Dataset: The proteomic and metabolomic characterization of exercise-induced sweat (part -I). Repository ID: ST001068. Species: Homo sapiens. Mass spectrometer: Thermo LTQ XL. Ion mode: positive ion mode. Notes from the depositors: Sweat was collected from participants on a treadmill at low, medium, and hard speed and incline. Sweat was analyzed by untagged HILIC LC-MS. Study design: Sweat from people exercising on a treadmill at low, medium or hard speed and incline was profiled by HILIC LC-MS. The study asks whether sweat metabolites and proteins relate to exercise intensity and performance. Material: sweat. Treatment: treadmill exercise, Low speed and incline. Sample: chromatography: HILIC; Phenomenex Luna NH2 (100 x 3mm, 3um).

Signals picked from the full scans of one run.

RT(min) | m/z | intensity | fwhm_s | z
11.73 | 115.086 | 2.6e5 | 3 | -
11.77 | 60.057 | 5.8e5 | 94 | -
11.79 | 122.084 | 2.9e5 | 1 | -
11.79 | 74.060 | 2.7e5 | 9 | -
11.79 | 72.080 | 2.3e5 | 4 | -
11.80 | 133.105 | 1.5e5 | 1 | -
11.80 | 186.857 | 2.2e5 | 2 | -
11.80 | 70.065 | 1.7e5 | 2 | -
11.83 | 186.876 | 2.7e5 | 1 | -
11.85 | 74.060 | 2.0e5 | 1 | -
11.87 | 186.882 | 2.5e5 | 1 | -
11.87 | 72.081 | 1.9e5 | 2 | -
11.89 | 195.123 | 2.3e5 | 6 | -
11.90 | 83.060 | 2.5e5 | 3 | -
11.90 | 70.065 | 1.6e5 | 2 | -
11.92 | 120.065 | 1.8e5 | 3 | -
11.93 | 106.050 | 1.9e5 | 1 | -
11.98 | 72.081 | 2.3e5 | 4 | -
11.99 | 186.866 | 2.4e5 | 2 | -
12.01 | 76.039 | 1.1e6 | 26 | -
12.02 | 195.122 | 2.3e5 | 12 | -
12.02 | 90.055 | 2.9e6 | 33 | -
12.02 | 94.062 | 4.6e5 | 16 | -
12.02 | 72.080 | 1.8e5 | 3 | -
12.03 | 186.859 | 2.4e5 | 1 | -
12.03 | 150.058 | 3.4e5 | 7 | -
12.03 | 120.065 | 2.9e5 | 13 | -
12.03 | 166.086 | 5.5e5 | 7 | -
12.04 | 122.084 | 5.3e5 | 7 | -
12.05 | 116.070 | 1.4e6 | 21 | -
12.06 | 106.050 | 2.9e5 | 8 | -
12.07 | 186.863 | 2.0e5 | 1 | -
12.08 | 70.065 | 3.0e5 | 2 | -
12.09 | 186.880 | 2.2e5 | 1 | -
12.14 | 106.049 | 1.9e5 | 2 | -
12.16 | 186.878 | 2.5e5 | 2 | -
12.17 | 72.081 | 1.7e5 | 1 | -
12.18 | 195.123 | 2.5e5 | 5 | -
12.19 | 124.100 | 2.6e5 | 8 | -
12.19 | 73.076 | 1.6e5 | 2 | -
12.20 | 106.049 | 1.8e5 | 1 | -
12.21 | 120.065 | 2.3e5 | 3 | -
12.21 | 72.080 | 1.7e5 | 1 | -
12.21 | 87.091 | 1.5e5 | 1 | -
12.25 | 120.065 | 1.6e5 | 3 | -
12.27 | 166.086 | 2.4e5 | 6 | -
12.30 | 94.062 | 1.9e5 | 2 | -
12.36 | 72.081 | 1.6e5 | 1 | -
12.39 | 139.118 | 2.4e5 | 3 | -
12.45 | 186.888 | 2.3e5 | 2 | -
12.45 | 139.119 | 2.0e5 | 1 | -
12.45 | 186.861 | 2.2e5 | 2 | -
12.49 | 90.091 | 1.8e5 | 3 | -
12.50 | 105.042 | 1.8e5 | 1 | -
12.53 | 74.060 | 3.7e5 | 47 | -
12.53 | 84.081 | 1.7e5 | 1 | -
12.58 | 139.118 | 2.0e5 | 4 | -
12.59 | 122.084 | 2.3e5 | 5 | -
12.59 | 90.091 | 2.2e5 | 3 | -
12.59 | 105.042 | 1.9e5 | 5 | -
12.61 | 70.065 | 2.6e5 | 2 | -
12.62 | 90.091 | 1.9e5 | 1 | -
12.64 | 75.100 | 1.6e5 | 3 | -
12.65 | 72.081 | 1.8e5 | 3 | -
12.67 | 186.860 | 1.8e5 | 2 | -
12.69 | 139.119 | 1.9e5 | 2 | -
12.70 | 122.084 | 2.2e5 | 3 | -
12.75 | 87.091 | 1.7e5 | 1 | -
12.75 | 79.989 | 2.1e5 | 4 | -
12.76 | 70.065 | 1.6e5 | 2 | -
12.77 | 122.084 | 2.1e5 | 4 | -
12.79 | 86.096 | 2.1e5 | 6 | -
12.79 | 90.091 | 1.9e5 | 10 | -
12.80 | 87.091 | 1.6e5 | 3 | -
12.80 | 70.065 | 1.8e5 | 1 | -
12.85 | 72.080 | 2.3e5 | 5 | -
12.85 | 186.879 | 1.8e5 | 3 | -
12.86 | 122.084 | 1.8e5 | 3 | -
12.86 | 75.100 | 1.7e5 | 11 | -
12.87 | 86.096 | 2.0e5 | 9 | -
12.87 | 139.119 | 1.8e5 | 6 | -
12.88 | 186.872 | 2.0e5 | 2 | -
12.89 | 70.065 | 1.6e5 | 8 | -
12.90 | 90.091 | 1.9e5 | 11 | -
12.91 | 122.084 | 1.7e5 | 1 | -
12.96 | 195.122 | 3.6e5 | 31 | -
12.97 | 139.119 | 2.3e5 | 6 | -
12.97 | 122.084 | 1.7e5 | 7 | -
12.98 | 79.989 | 1.8e5 | 2 | -
13.03 | 75.100 | 1.9e5 | 8 | -
13.04 | 84.081 | 1.5e5 | 2 | -
13.04 | 90.091 | 2.1e5 | 19 | -
13.07 | 86.096 | 1.8e5 | 5 | -
13.08 | 79.990 | 1.6e5 | 3 | -
13.09 | 87.091 | 1.5e5 | 2 | -
13.10 | 70.065 | 1.7e5 | 10 | -
13.12 | 186.859 | 1.7e5 | 3 | -
13.12 | 79.990 | 1.5e5 | 4 | -
13.15 | 75.099 | 1.7e5 | 1 | -
13.15 | 73.076 | 1.6e5 | 1 | -
13.16 | 87.091 | 1.5e5 | 3 | -
13.16 | 186.869 | 1.9e5 | 1 | -
13.19 | 84.080 | 1.8e5 | 2 | -
13.20 | 86.096 | 2.1e5 | 3 | -
13.22 | 70.065 | 2.1e5 | 11 | -
13.23 | 186.884 | 1.9e5 | 2 | -
13.23 | 76.039 | 1.6e5 | 2 | -
13.26 | 186.875 | 2.1e5 | 1 | -
13.30 | 73.076 | 1.7e5 | 4 | -
13.30 | 76.039 | 1.5e5 | 5 | -
13.31 | 86.096 | 1.9e5 | 12 | -
13.31 | 186.863 | 1.9e5 | 2 | -
13.31 | 122.084 | 1.8e5 | 3 | -
13.35 | 79.989 | 1.8e5 | 5 | -
13.37 | 124.086 | 1.8e5 | 5 | -
13.37 | 75.099 | 1.7e5 | 10 | -
13.41 | 186.889 | 2.0e5 | 2 | -
13.45 | 124.086 | 2.1e5 | 7 | -
13.45 | 79.989 | 1.8e5 | 3 | -
13.47 | 186.871 | 1.9e5 | 2 | -
13.48 | 212.150 | 1.5e5 | 2 | -
13.49 | 186.898 | 1.6e5 | 2 | -
13.49 | 87.091 | 1.9e5 | 4 | -
13.52 | 90.091 | 2.1e5 | 12 | -
13.53 | 124.086 | 1.7e5 | 5 | -
13.53 | 75.099 | 1.7e5 | 3 | -
13.55 | 86.096 | 2.1e5 | 4 | -
13.55 | 186.881 | 1.8e5 | 2 | -
13.56 | 76.039 | 1.6e5 | 6 | -
13.60 | 75.100 | 1.5e5 | 3 | -
13.60 | 186.866 | 2.4e5 | 2 | -
13.62 | 124.086 | 1.5e5 | 2 | -
13.65 | 83.060 | 1.9e5 | 2 | -
13.67 | 86.096 | 1.5e5 | 21 | -
13.68 | 186.870 | 1.7e5 | 2 | -
13.68 | 90.091 | 1.5e5 | 4 | -
13.70 | 124.087 | 2.0e5 | 16 | -
13.78 | 72.080 | 1.5e5 | 3 | -
13.78 | 75.100 | 1.8e5 | 6 | -
13.80 | 186.869 | 1.7e5 | 2 | -
13.86 | 83.060 | 1.5e5 | 2 | -
13.98 | 86.096 | 1.5e5 | 4 | -
13.99 | 186.869 | 1.5e5 | 3 | -
14.03 | 86.096 | 1.5e5 | 10 | -
14.08 | 90.091 | 1.9e5 | 17 | -
14.12 | 186.879 | 1.6e5 | 2 | -
14.15 | 75.100 | 1.5e5 | 1 | -
14.18 | 83.060 | 1.5e5 | 3 | -
14.19 | 90.091 | 1.5e5 | 2 | -
14.20 | 86.096 | 1.4e5 | 9 | -
14.26 | 75.100 | 1.5e5 | 4 | -
14.34 | 217.104 | 1.8e5 | 1 | -
14.42 | 217.104 | 2.0e5 | 3 | -
14.44 | 186.866 | 1.8e5 | 4 | -
14.50 | 186.873 | 1.6e5 | 1 | -
14.57 | 217.104 | 1.8e5 | 5 | -
14.75 | 86.096 | 1.5e5 | 5 | -
14.80 | 217.105 | 1.8e5 | 3 | -
14.80 | 105.042 | 1.5e5 | 2 | -
14.84 | 186.873 | 2.0e5 | 1 | -
14.85 | 217.104 | 1.4e5 | 4 | -
14.87 | 186.867 | 1.5e5 | 1 | -
14.89 | 86.096 | 1.5e5 | 6 | -
14.93 | 217.105 | 1.7e5 | 2 | -
15.13 | 186.878 | 1.6e5 | 1 | -
15.17 | 217.104 | 1.7e5 | 7 | -
15.23 | 186.858 | 1.5e5 | 1 | -
15.24 | 83.060 | 1.9e5 | 2 | -
15.26 | 105.042 | 1.5e5 | 3 | -
15.35 | 217.104 | 2.7e5 | 11 | -
15.35 | 105.042 | 1.8e5 | 6 | -
15.37 | 83.060 | 1.5e5 | 2 | -
15.37 | 186.876 | 1.5e5 | 2 | -
15.39 | 74.060 | 2.2e5 | 11 | -
15.42 | 124.087 | 1.7e5 | 35 | -
15.47 | 217.104 | 2.0e5 | 2 | -
15.48 | 186.870 | 1.6e5 | 1 | -
15.52 | 217.104 | 1.4e5 | 1 | -
15.53 | 83.060 | 1.5e5 | 5 | -
15.60 | 217.104 | 1.6e5 | 4 | -
15.62 | 186.864 | 1.6e5 | 2 | -
15.71 | 83.060 | 1.5e5 | 5 | -
15.75 | 217.104 | 2.0e5 | 4 | -
15.83 | 186.881 | 1.8e5 | 2 | -
15.89 | 195.123 | 1.6e5 | 9 | -
15.96 | 124.086 | 1.5e5 | 2 | -
15.96 | 83.060 | 1.9e5 | 4 | -
16.08 | 186.865 | 1.6e5 | 2 | -
16.13 | 195.122 | 2.0e5 | 27 | -
16.23 | 217.104 | 2.0e5 | 2 | -
16.27 | 124.087 | 1.6e5 | 25 | -
16.43 | 217.104 | 1.6e5 | 4 | -
16.43 | 186.883 | 1.5e5 | 1 | -
16.53 | 195.123 | 1.7e5 | 4 | -
16.59 | 217.104 | 1.7e5 | 1 | -
16.71 | 186.881 | 1.8e5 | 2 | -
16.80 | 217.104 | 1.8e5 | 7 | -
16.82 | 186.881 | 1.5e5 | 2 | -
16.85 | 195.122 | 1.7e5 | 27 | -
16.87 | 186.860 | 1.4e5 | 2 | -
16.87 | 124.086 | 1.6e5 | 17 | -
17.03 | 74.060 | 1.8e5 | 15 | -
17.04 | 186.884 | 1.7e5 | 2 | -
17.08 | 124.087 | 1.8e5 | 4 | -
17.14 | 124.086 | 1.5e5 | 3 | -
17.25 | 217.104 | 2.9e5 | 1 | -
17.33 | 195.123 | 1.6e5 | 12 | -
17.34 | 217.103 | 1.5e5 | 3 | -
17.51 | 217.104 | 1.7e5 | 4 | -
17.52 | 195.123 | 1.8e5 | 10 | -
17.53 | 186.867 | 1.6e5 | 2 | -
17.63 | 217.104 | 1.5e5 | 3 | -
17.68 | 186.882 | 1.7e5 | 1 | -
17.71 | 186.873 | 1.5e5 | 2 | -
17.73 | 217.104 | 1.5e5 | 2 | -
17.73 | 116.070 | 2.0e5 | 27 | -
17.74 | 195.122 | 1.5e5 | 13 | -
17.76 | 217.104 | 1.7e5 | 2 | -
17.80 | 195.122 | 1.5e5 | 3 | -
17.84 | 86.096 | 1.5e5 | 3 | -
17.89 | 186.872 | 1.7e5 | 1 | -
17.95 | 195.122 | 1.6e5 | 17 | -
17.99 | 186.870 | 1.5e5 | 1 | -
18.09 | 186.879 | 1.6e5 | 2 | -
18.11 | 124.086 | 1.5e5 | 4 | -
18.21 | 195.122 | 1.7e5 | 8 | -
18.23 | 86.096 | 1.4e5 | 3 | -
18.37 | 186.877 | 1.5e5 | 1 | -
18.42 | 217.104 | 1.5e5 | 4 | -
18.42 | 186.864 | 1.4e5 | 3 | -
18.50 | 124.087 | 1.6e5 | 18 | -
18.61 | 74.060 | 2.0e5 | 43 | -
18.62 | 195.122 | 1.5e5 | 17 | -
18.65 | 186.880 | 1.6e5 | 1 | -
18.71 | 87.091 | 1.6e5 | 3 | -
18.73 | 217.104 | 1.7e5 | 2 | -
18.81 | 90.055 | 1.8e5 | 8 | -
18.81 | 186.874 | 1.5e5 | 2 | -
18.81 | 195.122 | 1.5e5 | 6 | -
18.83 | 124.086 | 1.4e5 | 6 | -
18.95 | 116.070 | 2.2e5 | 52 | -
19.05 | 86.096 | 1.5e5 | 2 | -
19.07 | 195.122 | 1.5e5 | 11 | -
19.13 | 217.104 | 1.6e5 | 1 | -
19.19 | 195.123 | 1.9e5 | 2 | -
19.19 | 217.103 | 1.6e5 | 3 | -
19.32 | 217.103 | 1.8e5 | 2 | -
19.45 | 186.869 | 1.5e5 | 3 | -
19.59 | 195.122 | 1.7e5 | 24 | -
19.61 | 217.103 | 1.5e5 | 4 | -
19.62 | 186.881 | 1.5e5 | 4 | -
19.62 | 72.081 | 1.5e5 | 4 | -
19.64 | 90.055 | 1.7e5 | 9 | -
19.68 | 195.122 | 1.7e5 | 7 | -
19.73 | 90.055 | 1.6e5 | 2 | -
19.75 | 186.878 | 1.5e5 | 2 | -
19.81 | 90.055 | 1.6e5 | 10 | -
19.81 | 217.104 | 1.5e5 | 6 | -
19.90 | 217.104 | 1.9e5 | 6 | -
19.94 | 90.055 | 1.6e5 | 1 | -
19.96 | 195.122 | 1.9e5 | 10 | -
20.04 | 195.122 | 1.7e5 | 9 | -
20.04 | 124.087 | 1.4e5 | 8 | -
20.05 | 74.060 | 1.8e5 | 40 | -
20.23 | 116.070 | 2.2e5 | 13 | -
20.26 | 124.086 | 1.5e5 | 8 | -
20.37 | 116.070 | 1.8e5 | 8 | -
20.38 | 217.104 | 1.5e5 | 3 | -
20.48 | 186.888 | 1.7e5 | 2 | -
20.48 | 195.122 | 1.5e5 | 14 | -
20.55 | 116.070 | 1.7e5 | 5 | -
20.56 | 217.104 | 1.8e5 | 8 | -
20.58 | 116.070 | 1.7e5 | 5 | -
20.69 | 186.863 | 1.7e5 | 2 | -
20.69 | 87.091 | 1.5e5 | 3 | -
20.71 | 74.060 | 1.9e5 | 18 | -
20.77 | 90.054 | 1.5e5 | 4 | -
20.80 | 74.060 | 1.5e5 | 5 | -
20.83 | 217.105 | 1.6e5 | 1 | -
20.87 | 87.091 | 1.6e5 | 4 | -
20.90 | 90.055 | 1.5e5 | 7 | -
20.94 | 195.123 | 1.8e5 | 5 | -
20.97 | 90.055 | 1.8e5 | 13 | -
20.97 | 217.105 | 1.6e5 | 4 | -
20.98 | 124.087 | 1.7e5 | 13 | -
21.00 | 195.122 | 1.8e5 | 11 | -
21.06 | 217.104 | 1.5e5 | 3 | -
21.17 | 186.865 | 1.5e5 | 1 | -
21.24 | 74.060 | 1.5e5 | 13 | -
21.27 | 195.122 | 1.6e5 | 2 | -
21.27 | 124.087 | 1.4e5 | 3 | -
21.28 | 186.858 | 1.6e5 | 2 | -
21.30 | 217.105 | 1.8e5 | 3 | -
21.32 | 195.123 | 1.6e5 | 8 | -
21.38 | 186.874 | 1.5e5 | 2 | -
21.42 | 217.103 | 1.5e5 | 1 | -
